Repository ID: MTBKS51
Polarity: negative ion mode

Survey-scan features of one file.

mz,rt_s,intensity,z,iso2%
143.050,73,2.7e1,-,-
323.897,73,2.3e1,-,-
179.051,73,2.3e1,-,-
173.010,73,2.1e1,-,-
264.893,73,2.0e1,-,-
112.990,73,2.0e1,-,-
495.921,73,1.9e1,-,-
160.014,73,1.8e1,-,-
401.960,73,3.8e1,1,-
644.176,73,1.5e1,-,-
473.158,73,1.1e1,-,-
617.965,73,9.2e0,-,-
143.002,74,5.6e1,-,-
340.929,74,1.2e1,-,-
168.897,74,1.0e1,-,-
160.896,74,6.1e0,-,-
162.893,74,1.0e1,-,-
272.935,75,1.4e1,-,-
458.973,75,1.0e1,-,-
360.005,75,6.8e1,-,-
134.870,75,6.1e0,-,-
592.892,76,1.2e1,-,-
781.229,77,3.5e1,-,-
143.047,77,2.0e1,-,-
183.018,77,1.9e1,-,-
558.945,77,1.9e1,-,-
884.028,77,6.8e1,-,-
767.079,78,5.0e1,-,-
520.948,78,4.6e1,-,-
146.048,78,6.1e0,-,-
643.171,78,6.1e1,-,-
767.067,78,4.4e1,-,-
297.124,78,3.1e1,-,-
168.893,78,1.2e1,-,-
741.139,78,1.0e1,-,-
186.863,78,8.0e0,-,-
346.054,79,6.5e1,-,-
605.191,79,3.2e1,-,-
112.988,79,9.1e0,-,-
494.911,79,1.2e1,-,-
116.931,81,1.7e1,-,-
566.053,81,1.4e1,-,-
145.933,81,6.1e0,-,-
611.156,82,1.6e1,-,-
162.897,82,9.1e0,-,-
456.969,83,2.6e1,-,-
787.028,83,1.3e1,-,-
742.974,84,9.4e0,-,-
377.040,84,1.5e1,-,-
167.887,85,5.9e0,-,-
273.100,85,3.6e1,-,-
152.900,85,1.9e1,-,-
698.064,85,1.6e1,-,-
839.928,85,1.3e1,-,-
705.042,86,5.4e1,-,-
354.062,86,4.5e1,-,-
817.965,86,1.3e1,-,-
404.050,86,4.6e1,-,-
801.995,86,3.3e1,-,-
913.273,86,1.5e1,-,-
145.064,86,1.5e1,-,-
426.026,86,1.4e1,-,-
330.040,87,6.5e1,-,-
457.969,87,4.8e1,-,-
704.030,87,3.9e1,-,-
787.041,87,1.8e1,-,-
116.932,87,1.6e1,-,-
378.043,87,1.6e1,-,-
683.098,87,1.0e1,-,-
823.963,87,8.1e0,-,-
179.050,87,6.8e1,-,-
160.011,87,5.5e1,-,-
689.068,87,4.4e1,-,-
764.055,87,2.8e1,-,-
635.138,87,2.2e1,-,-
420.009,87,6.1e0,-,-
637.122,88,7.5e1,1,-
338.074,88,6.9e1,1,-
669.088,88,6.0e1,-,-
346.039,88,4.1e1,-,-
354.996,88,2.8e1,-,-
197.056,88,1.8e1,-,-
185.054,88,1.3e1,-,-
360.998,88,5.3e1,-,-
354.069,88,3.9e1,-,-
803.013,88,2.5e1,-,-
664.087,88,2.3e1,-,-
242.085,88,1.6e1,-,-
146.046,88,1.2e1,-,-
336.055,88,1.1e1,-,-
433.959,88,1.0e1,-,-
328.055,89,3.2e1,-,-
691.066,89,1.3e1,-,-
166.095,89,9.1e0,-,-
177.035,89,2.5e1,-,-
428.006,89,2.3e1,-,-
671.081,89,1.7e1,-,-
847.147,90,1.6e1,-,-
289.071,90,1.3e1,-,-
1012.131,90,1.2e1,-,-
143.003,90,1.2e1,-,-
1023.109,90,9.1e0,-,-
274.121,90,8.2e0,-,-
115.009,90,7.1e0,-,-
620.026,91,2.0e1,-,-
102.956,91,8.1e0,-,-
137.011,91,4.6e1,-,-
551.025,91,1.8e1,-,-
513.880,91,8.1e0,-,-
103.922,93,1.1e1,-,-
161.898,93,8.7e0,-,-
128.040,94,2.0e1,-,-
111.008,94,2.3e1,-,-
102.950,94,1.6e1,-,-
183.018,94,1.5e1,-,-
620.033,94,1.4e1,-,-
168.893,94,9.1e0,-,-
611.138,95,2.6e1,-,-
133.053,95,1.4e1,-,-
112.992,95,7.1e0,-,-
164.899,95,7.6e0,-,-
116.934,96,1.5e1,-,-
424.028,96,5.1e0,-,-
156.956,96,5.1e0,-,-
111.012,96,1.9e1,-,-
162.944,97,8.1e0,-,-
158.898,97,6.1e0,-,-
354.072,98,6.1e0,-,-
145.939,98,6.1e0,-,-
306.079,98,2.5e1,-,-
191.014,98,1.1e1,-,-
162.900,99,1.5e1,-,-
160.900,100,1.0e1,-,-
128.036,100,9.0e0,-,-
102.954,100,9.1e0,-,-
116.930,101,1.8e1,-,-
381.902,101,1.5e1,-,-
422.019,101,2.6e1,-,-
284.939,101,2.2e1,-,-
251.078,101,6.0e0,-,-
115.007,102,2.0e1,-,-
620.016,102,1.2e1,-,-
115.003,102,2.6e1,-,-
445.953,102,2.0e1,-,-
151.894,103,6.1e0,-,-
540.054,104,2.0e1,-,-
418.007,104,5.6e1,1,-
375.939,104,1.5e1,-,-
156.897,105,1.0e1,-,-
913.280,105,4.1e1,-,-
126.951,105,1.7e1,-,-
631.175,106,3.3e1,-,-
420.010,106,9.1e0,-,-
137.013,107,4.4e1,-,-
635.216,108,1.1e1,-,-
382.016,109,1.8e1,-,-
206.975,109,1.2e1,-,-
102.060,109,1.0e1,-,-
134.877,109,7.1e0,-,-
144.064,109,6.1e0,-,-
128.037,109,3.5e1,-,-
121.000,109,1.4e1,-,-
633.184,109,1.2e1,-,-
620.015,110,1.8e1,-,-
122.894,110,6.1e0,-,-
936.290,111,1.3e1,-,-
357.971,111,2.7e1,-,-
159.901,111,7.1e0,-,-
352.012,112,4.3e1,-,-
331.955,112,2.4e1,-,-
308.019,112,1.5e1,-,-
145.941,112,5.1e0,-,-
180.069,113,5.8e1,-,-
358.988,113,2.0e1,-,-
703.001,113,7.1e0,-,-
664.061,113,7.4e1,-,-
649.102,113,4.7e1,-,-
709.121,113,2.4e1,1,-
183.018,113,1.8e1,-,-
181.077,113,8.1e0,-,-
631.176,114,4.9e1,-,-
150.045,114,2.8e1,-,-
635.098,114,1.8e1,-,-
158.905,114,5.1e0,-,-
344.046,114,7.1e1,1,-
554.076,114,1.8e1,-,-
540.047,114,1.3e1,-,-
117.024,114,1.3e1,-,-
1079.347,114,1.1e1,-,-
128.970,115,6.1e0,-,-
763.228,116,5.2e1,-,-
404.078,116,3.9e1,-,-
102.950,116,1.9e1,-,-
566.051,116,9.1e0,-,-
1241.392,117,3.5e1,-,-
696.095,117,9.1e0,-,-
340.109,117,5.0e1,-,-
179.056,117,1.1e1,-,-
178.053,118,4.2e1,-,-
116.931,118,2.1e1,-,-
698.105,118,2.1e1,-,-
730.108,118,9.1e0,-,-
130.089,118,3.4e1,-,-
162.986,118,9.1e0,-,-
630.242,118,6.1e0,-,-
101.023,118,5.1e0,-,-
816.138,119,7.7e0,-,-
161.044,119,1.2e1,-,-
665.081,120,1.5e1,-,-
435.136,120,7.1e0,-,-
152.903,120,1.9e1,-,-
1385.444,120,1.6e1,-,-
1160.857,120,9.1e0,-,-
159.897,120,8.1e0,-,-
700.119,121,1.9e1,-,-
115.924,121,8.1e0,-,-
1007.297,121,2.3e1,-,-
118.996,122,8.1e0,-,-
779.268,123,1.8e1,-,-
1241.389,123,1.2e1,-,-
130.089,123,4.9e1,-,-
158.894,123,6.5e0,-,-
282.086,124,2.5e1,-,-
422.027,124,7.1e0,-,-
1079.327,125,3.0e1,1,-
494.097,125,1.0e1,-,-
1242.377,125,5.1e0,-,-
1466.433,125,7.1e0,-,-
1079.826,126,1.7e1,2,-
376.046,127,2.7e1,-,-
103.925,127,1.1e1,-,-
162.900,127,8.1e0,-,-
162.993,127,6.1e0,-,-
137.012,128,4.4e1,-,-
1385.432,128,2.2e1,1,-
1692.543,128,1.1e1,-,-
116.934,129,2.4e1,-,-
376.039,129,2.3e1,-,-
565.053,129,1.6e1,-,-
777.236,129,1.2e1,-,-
161.048,132,3.0e1,-,-
303.076,133,7.4e1,-,-
926.299,133,7.1e0,-,-
448.010,133,1.6e1,-,-
103.922,133,1.1e1,-,-
152.901,133,1.1e1,-,-
500.154,134,3.2e1,-,-
134.989,135,9.1e0,-,-
1167.383,136,6.1e0,-,-
118.991,137,6.1e0,-,-
362.041,138,2.5e1,-,-
174.888,138,7.1e0,-,-
325.115,138,5.0e1,-,-
161.050,138,2.1e1,-,-
116.931,138,1.7e1,-,-
178.976,138,7.1e0,-,-
113.026,138,6.1e0,-,-
102.953,139,1.5e1,-,-
147.070,139,5.4e1,-,-
590.033,139,3.4e1,-,-
565.052,139,1.0e1,-,-
432.073,140,1.0e1,-,-
1392.940,140,9.1e0,-,-
508.096,140,4.4e1,-,-
161.896,140,5.9e0,-,-
1239.388,141,5.1e0,-,-
159.894,142,7.1e0,-,-
137.011,142,4.9e1,-,-
591.044,142,3.3e1,-,-
592.048,142,2.1e1,-,-
206.982,142,1.4e1,-,-
418.092,143,3.7e1,-,-
103.924,143,1.1e1,-,-
101.939,144,7.2e0,-,-
402.068,144,6.1e0,-,-
562.989,144,2.6e1,-,-
163.043,145,7.5e1,-,-
180.069,145,3.1e1,-,-
368.989,145,2.1e1,-,-
278.989,145,1.0e1,-,-
147.047,146,1.4e1,-,-
178.981,146,1.0e1,-,-
100.936,146,8.8e0,-,-
341.096,146,5.1e1,-,-
508.102,146,2.6e1,-,-
117.935,146,5.9e0,-,-
611.142,147,1.6e1,-,-
173.875,147,6.1e0,-,-
115.926,147,6.0e0,-,-
161.049,148,2.3e1,-,-
113.025,148,5.1e0,-,-
183.016,149,1.8e1,-,-
134.993,149,1.2e1,-,-
162.985,149,8.1e0,-,-
102.950,150,1.6e1,-,-
343.108,152,5.0e1,-,-
103.921,152,1.1e1,-,-
438.061,154,2.7e1,-,-
529.941,154,6.1e0,-,-
624.028,154,3.5e1,-,-
122.030,154,3.1e1,-,-
458.955,155,2.5e1,-,-
813.076,155,1.3e1,-,-
502.968,156,1.6e1,-,-
434.022,157,2.7e1,-,-
167.039,159,5.3e1,-,-
114.058,159,2.4e1,-,-
392.010,160,5.1e1,-,-
101.030,160,1.4e1,-,-
134.998,160,7.4e0,-,-
190.932,161,7.1e0,-,-
833.292,162,2.2e1,-,-
357.093,162,1.2e1,-,-
646.169,162,7.1e0,-,-
146.944,162,1.3e1,-,-
103.920,163,1.3e1,-,-
112.989,163,5.1e0,-,-
162.987,164,9.2e0,-,-
116.931,165,2.7e1,-,-
117.934,165,6.6e0,-,-
138.058,166,6.4e1,-,-
418.014,166,1.2e1,-,-
145.936,167,7.1e0,-,-
206.978,167,1.1e1,-,-
103.919,168,1.0e1,-,-
422.033,168,9.1e0,-,-
118.995,168,7.1e0,-,-
1049.247,168,5.3e0,-,-
339.127,168,3.2e1,-,-
161.085,169,6.3e1,-,-
146.938,169,8.1e0,-,-
359.012,170,2.2e1,-,-
451.049,171,1.6e1,-,-
721.949,171,6.1e0,-,-
101.941,171,6.1e0,-,-
359.103,172,7.0e1,-,-
531.014,172,4.2e1,-,-
628.983,172,2.9e1,-,-
574.994,172,2.8e1,-,-
115.921,172,7.1e0,-,-
549.006,173,4.3e1,-,-
1148.330,173,3.1e1,-,-
647.963,173,7.1e0,-,-
311.085,175,1.0e1,-,-
116.929,176,2.2e1,-,-
728.258,176,5.1e0,-,-
145.936,177,1.1e1,-,-
146.941,177,1.3e1,-,-
837.245,177,5.1e0,-,-
103.923,178,1.2e1,-,-
116.935,179,2.9e1,-,-
100.933,179,5.1e0,-,-
158.980,180,2.8e1,-,-
117.936,180,1.8e1,-,-
203.977,180,1.5e1,-,-
481.075,180,5.1e0,-,-
322.099,181,3.6e1,-,-
117.941,181,1.1e1,-,-
102.951,183,2.1e1,-,-
137.009,183,4.5e1,-,-
174.877,184,1.0e1,-,-
190.928,185,9.1e0,-,-
611.142,186,7.1e0,-,-
152.921,186,6.3e0,-,-
115.924,187,8.1e0,-,-
100.933,187,6.1e0,-,-
534.958,188,2.0e1,-,-
162.989,188,1.1e1,-,-
518.965,188,7.0e1,-,-
152.903,188,1.2e1,-,-
103.926,188,1.1e1,-,-
162.904,188,7.1e0,-,-
377.060,190,5.1e1,-,-
162.986,192,9.1e0,-,-
100.937,192,5.1e0,-,-
494.085,192,4.8e1,-,-
153.022,193,6.9e1,-,-
109.033,193,2.0e1,-,-
385.988,193,1.3e1,-,-
508.963,193,5.1e0,-,-
203.086,193,6.9e1,-,-
152.013,193,4.1e1,-,-
117.056,193,2.9e1,-,-
373.043,193,2.8e1,-,-
609.095,193,7.1e0,-,-
116.054,194,1.3e1,-,-
137.017,194,5.8e1,-,-
183.014,196,1.5e1,-,-
137.013,197,4.3e1,-,-
156.900,197,6.1e0,-,-
388.080,198,7.1e1,-,-
713.237,198,2.7e1,-,-
390.067,198,8.1e0,-,-
105.938,198,5.1e0,-,-
206.981,199,1.6e1,-,-
102.951,199,2.6e1,-,-
178.982,199,1.5e1,-,-
784.146,200,5.0e1,-,-
146.937,200,1.0e1,-,-
654.163,200,4.1e1,-,-
